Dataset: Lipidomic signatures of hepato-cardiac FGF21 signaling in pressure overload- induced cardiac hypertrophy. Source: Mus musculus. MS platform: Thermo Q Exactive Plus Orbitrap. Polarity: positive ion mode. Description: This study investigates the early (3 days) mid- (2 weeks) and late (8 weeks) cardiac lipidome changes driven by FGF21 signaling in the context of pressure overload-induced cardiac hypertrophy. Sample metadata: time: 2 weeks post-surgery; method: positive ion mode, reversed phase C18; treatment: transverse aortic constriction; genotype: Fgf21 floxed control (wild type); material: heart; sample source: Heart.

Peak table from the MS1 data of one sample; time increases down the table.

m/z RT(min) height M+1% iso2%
225.209 12.82 1.8e5 - -
1360.853 12.83 2.0e5 44 -
211.193 12.86 1.5e5 - -
239.225 12.89 9.2e4 - -
195.123 12.95 1.4e5 - -
614.548 12.95 8.0e4 - -
574.556 12.97 2.8e5 42 -
818.567 12.97 2.1e5 49 -
1333.833 12.97 1.8e5 70 31
855.660 12.97 1.1e5 73 -
1311.851 12.97 1.1e5 82 -
592.566 12.98 5.4e5 39 -
164.143 12.98 4.2e5 - -
856.681 12.98 2.1e5 63 -
870.697 12.98 1.9e5 60 -
869.676 12.98 1.8e5 58 -
793.613 12.98 1.7e5 52 -
334.222 12.98 1.1e5 - -
650.620 12.98 1.0e5 - -
792.590 13.00 1.7e5 64 -
898.728 13.00 1.3e5 71 -
808.666 13.00 1.1e5 59 -
912.743 13.00 9.5e4 - -
696.650 13.01 1.3e6 40 10
822.601 13.01 4.6e5 54 -
644.598 13.01 2.9e5 40 -
636.556 13.01 1.6e5 44 -
364.232 13.01 1.3e5 - -
831.694 13.03 1.3e6 48 14
626.587 13.03 1.2e5 - -
853.676 13.03 9.9e4 64 -
613.929 13.03 9.4e4 - -
300.144 13.03 7.7e4 - -
813.684 13.06 8.6e5 54 -
876.647 13.06 3.8e5 47 -
794.568 13.06 2.8e5 56 -
805.679 13.08 6.6e5 57 -
354.284 13.08 3.2e5 - -
568.566 13.08 2.7e5 - -
610.624 13.08 2.4e5 45 -
722.510 13.08 7.7e4 - -
744.554 13.08 7.5e4 - -
746.606 13.11 1.0e6 46 9
662.572 13.11 4.2e5 54 -
623.619 13.11 3.1e5 29 -
872.681 13.11 3.0e5 66 -
599.503 13.11 2.2e5 48 -
424.363 13.11 1.9e5 - -
793.557 13.11 1.8e5 - -
1204.776 13.11 1.7e5 62 -
556.442 13.11 1.4e5 - -
1187.749 13.11 1.4e5 71 -
394.352 13.11 1.3e5 - -
546.399 13.11 9.7e4 - -
609.604 13.11 9.2e4 - -
326.378 13.11 9.1e4 - -
562.403 13.11 7.6e4 - -
801.621 13.11 7.0e4 - -
874.667 13.15 1.8e6 57 14
848.652 13.15 1.7e6 50 17
565.566 13.15 1.5e6 34 7
798.602 13.15 7.1e5 - -
742.575 13.15 6.2e5 - -
848.616 13.15 3.3e5 - -
482.405 13.15 2.7e5 - -
570.457 13.15 1.8e5 - -
512.415 13.15 1.4e5 - -
614.484 13.15 1.3e5 - -
584.473 13.15 1.1e5 - -
408.368 13.15 9.9e4 - -
863.634 13.15 9.4e4 - -
600.468 13.15 9.2e4 - -
372.346 13.15 9.1e4 - -
352.305 13.15 8.8e4 - -
404.300 13.15 7.8e4 - -
658.510 13.15 7.6e4 - -
380.336 13.15 6.9e4 - -
786.601 13.18 1.5e6 45 -
806.570 13.18 1.3e6 54 -
864.647 13.18 1.3e6 47 -
762.602 13.18 1.1e6 45 -
825.683 13.18 1.1e6 53 -
666.687 13.18 1.1e6 46 9
759.638 13.18 1.0e6 47 -
758.570 13.18 7.9e5 49 -
860.684 13.18 7.7e5 53 -
891.694 13.18 6.8e5 - -
818.641 13.18 3.7e5 56 -
846.669 13.18 3.5e5 57 -
438.378 13.18 2.7e5 - -
756.627 13.18 2.5e5 39 -
790.575 13.18 2.0e5 51 -
526.431 13.18 2.0e5 34 -
874.648 13.18 1.8e5 - -
452.394 13.18 1.6e5 - -
596.597 13.18 1.5e5 - -
540.447 13.18 1.3e5 - -
720.591 13.18 1.3e5 - -
794.607 13.18 1.0e5 - -
748.543 13.18 8.4e4 - -
